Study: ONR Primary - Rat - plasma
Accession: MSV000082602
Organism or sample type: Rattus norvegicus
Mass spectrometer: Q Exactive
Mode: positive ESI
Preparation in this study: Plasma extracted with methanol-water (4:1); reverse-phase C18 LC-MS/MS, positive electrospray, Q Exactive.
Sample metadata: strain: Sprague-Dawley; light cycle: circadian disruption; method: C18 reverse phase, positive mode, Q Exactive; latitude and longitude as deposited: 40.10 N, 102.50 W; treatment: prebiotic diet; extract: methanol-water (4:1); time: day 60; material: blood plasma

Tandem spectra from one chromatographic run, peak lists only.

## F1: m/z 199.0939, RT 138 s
m/z,intensidade
74.0967,1.00
100.0755,0.26
152.8106,0.07
199.0939,0.67

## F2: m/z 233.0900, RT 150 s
m/z,intensidade
60.0448,0.15
84.9596,0.09
89.9613,0.03
96.1206,0.04
120.0444,0.05
146.0601,1.00
174.0552,0.86
175.0585,0.05
176.9377,0.05
191.0811,0.05
200.9458,0.03

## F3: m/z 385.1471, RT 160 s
m/z,intensidade
85.0438,0.05
86.0661,0.05
102.0915,0.11
120.1302,0.05
175.8920,0.05
220.1330,0.18
251.0153,0.05
385.1469,1.00

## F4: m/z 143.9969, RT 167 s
m/z,intensidade
56.9652,0.02
78.9971,0.02
84.9598,1.00
97.0076,0.19
102.9483,0.04
102.9703,0.21
119.9510,0.02
120.0236,0.52
120.9809,0.10
121.9662,0.02
122.0193,0.72

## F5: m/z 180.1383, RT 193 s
m/z,intensidade
56.9653,0.69
72.9374,0.05
97.9911,0.27
113.9638,0.05
116.0019,0.34
116.9722,0.33
134.0123,0.34
139.9879,0.07
152.0228,0.04
155.9746,0.13
156.9697,0.15
169.1718,0.03
180.1380,1.00

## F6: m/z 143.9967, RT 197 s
m/z,intensidade
56.9653,0.02
79.0180,0.02
84.9598,0.99
97.0076,0.25
102.0128,0.02
102.9482,0.02
102.9702,0.17
120.0235,0.57
120.9808,0.09
121.9658,0.09
122.0192,1.00

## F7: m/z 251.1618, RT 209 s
m/z,intensidade
89.0602,0.04
155.9324,0.03
197.9955,0.03
211.9371,0.03
219.1913,0.03
251.1611,1.00

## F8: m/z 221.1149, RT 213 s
m/z,intensidade
50.5327,0.05
55.3095,0.05
76.6620,0.06
110.3910,0.06
110.4062,0.06
125.5632,0.06
138.7914,0.06
156.9696,0.14
157.6215,0.06
165.2516,0.06
221.1145,1.00

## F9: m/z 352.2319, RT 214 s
m/z,intensidade
77.0136,0.05
84.9518,0.06
87.0794,0.06
198.1173,0.06
249.1933,0.30
292.1994,0.76
352.2329,1.00

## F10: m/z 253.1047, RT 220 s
m/z,intensidade
91.0096,0.06
129.0477,0.07
208.0345,0.06
224.0317,0.06
229.9278,0.11
230.0443,0.11
253.1041,1.00

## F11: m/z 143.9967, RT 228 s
m/z,intensidade
56.9653,0.03
60.9579,0.03
78.9972,0.02
79.0182,0.02
84.9597,0.90
88.0230,0.03
97.0074,0.25
102.0131,0.02
102.9482,0.02
102.9701,0.25
120.0235,0.56
120.9646,0.03
120.9807,0.11
121.9662,0.16
122.0191,1.00
134.0120,0.03

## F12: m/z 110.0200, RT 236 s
m/z,intensidade
67.0546,0.10
72.9374,0.04
77.9988,0.07
81.0699,0.02
86.0063,0.02
87.0041,1.00
96.0093,0.13

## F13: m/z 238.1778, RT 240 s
m/z,intensidade
68.9989,0.02
69.0449,0.13
84.9598,0.03
103.9400,0.02
156.1337,0.02
238.1774,1.00

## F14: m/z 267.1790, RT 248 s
m/z,intensidade
50.0099,0.01
51.0131,0.01
60.8883,0.01
62.0844,0.02
83.0217,0.15
91.0595,0.02
207.1469,0.26
208.1508,0.02
220.8837,0.04
220.9044,0.02
267.1788,1.00

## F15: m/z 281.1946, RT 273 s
m/z,intensidade
68.8850,0.03
76.0829,0.03
83.0216,0.16
87.9773,0.03
100.8523,0.03
221.1623,0.25
228.2902,0.03
256.2529,0.03
281.1942,1.00

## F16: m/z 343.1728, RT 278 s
m/z,intensidade
60.0752,0.03
70.0654,0.04
90.9579,0.03
112.0997,0.25
130.9500,0.03
271.3302,0.03
297.1662,0.22
302.0186,0.06
339.0981,0.04
343.1730,1.00

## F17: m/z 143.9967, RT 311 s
m/z,intensidade
56.9651,0.02
60.9581,0.06
62.9295,0.19
79.0180,0.10
84.9598,0.45
88.0231,0.10
97.0076,0.13
102.9702,0.10
103.9558,0.09
119.9507,0.02
119.9674,0.02
120.0235,0.24
120.9650,0.10
120.9806,0.07
121.9661,1.00
122.0192,0.67

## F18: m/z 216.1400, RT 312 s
m/z,intensidade
70.0654,0.50
92.9002,0.07
120.0769,0.03
133.9266,0.32
151.9374,1.00
157.0266,0.04
169.9496,0.07
216.1382,0.58

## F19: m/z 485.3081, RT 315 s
m/z,intensidade
75.9077,0.02
151.9047,0.03
281.7413,0.03
316.1048,0.02
471.3422,0.03
485.3083,1.00

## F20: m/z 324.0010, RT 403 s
m/z,intensidade
55.0320,0.06
67.0437,0.06
77.9751,0.06
84.9093,0.06
196.9978,0.09
198.9537,0.12
212.9691,0.14
225.2034,0.07
239.0081,0.26
264.9873,1.00
323.9998,0.16

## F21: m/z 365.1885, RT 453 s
m/z,intensidade
70.9582,0.04
72.9374,0.07
90.9475,0.05
279.1043,0.16
281.1194,0.26
283.1342,0.13
297.1140,0.08
299.1299,0.24
301.1456,1.00
302.1483,0.09
319.1566,0.88
320.1598,0.06
324.1632,0.04
337.1672,0.09
342.1726,0.05

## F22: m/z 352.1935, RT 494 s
m/z,intensidade
74.0226,0.07
82.9369,0.06
84.9102,0.06
266.2072,0.08
307.1325,0.24
309.1503,0.36
311.1671,0.15
327.1628,0.15
329.1771,1.00
347.1880,0.51

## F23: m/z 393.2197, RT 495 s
m/z,intensidade
72.9373,0.04
90.9476,0.03
305.1182,0.02
307.1348,0.18
308.1389,0.03
309.1506,0.24
310.1542,0.03
311.1656,0.18
325.1462,0.05
327.1609,0.19
329.1770,1.00
330.1801,0.10
347.1880,0.49
348.1922,0.05
352.1931,0.02
365.1993,0.03

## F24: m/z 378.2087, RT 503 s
m/z,intensidade
72.9374,0.04
90.9475,0.03
218.8689,0.03
237.0559,0.02
251.0737,0.02
255.0668,0.02
331.1364,0.03
333.1511,0.16
335.1661,0.54
335.2296,0.02
336.1710,0.08
337.1821,1.00
338.1854,0.11
351.1600,0.02
353.1776,0.08
355.1930,0.86
356.1964,0.10
378.2082,0.03

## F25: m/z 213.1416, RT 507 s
m/z,intensidade
88.0757,0.03
90.9032,0.11
129.0480,0.03
131.9297,0.36
145.0429,0.04
149.9404,1.00
167.9510,0.09
172.9563,0.06
195.1311,0.03
213.1412,0.09

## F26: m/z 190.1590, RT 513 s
m/z,intensidade
106.1354,0.03
148.0877,0.05
149.0232,0.37
190.1588,1.00

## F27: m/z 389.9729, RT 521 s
m/z,intensidade
62.9822,0.05
87.9771,0.06
104.9922,0.06
130.9954,0.06
132.0031,0.79
146.0189,0.41
149.8985,0.11
151.9070,0.06
204.9408,0.17
218.9567,0.06
222.9514,0.16
247.9844,0.06
251.9920,0.09
264.9618,0.06
273.9627,0.36
279.0033,0.34
291.9724,1.00
301.9934,0.51
304.9802,0.08
321.9845,0.36
345.9838,0.42
389.9731,0.31

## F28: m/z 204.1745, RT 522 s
m/z,intensidade
72.9373,0.09
90.9476,0.03
112.9666,0.03
113.9637,1.00
131.9742,0.52
154.9901,0.09
187.1479,0.03
204.1747,0.66

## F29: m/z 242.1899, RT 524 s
m/z,intensidade
56.9746,0.04
242.1910,1.00

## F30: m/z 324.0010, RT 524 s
m/z,intensidade
105.0426,0.03
107.0582,0.10
112.9295,0.04
129.9319,0.03
158.9593,0.12
165.9552,0.03
181.9510,0.17
195.9661,0.03
196.9381,0.09
196.9979,0.16
198.9532,0.19
200.9703,0.05
210.9533,0.03
212.9690,0.12
236.9913,0.03
238.0017,0.08
239.0088,0.15
251.9798,0.08
264.9881,1.00
281.9913,0.04
282.9976,0.05
324.0011,0.20
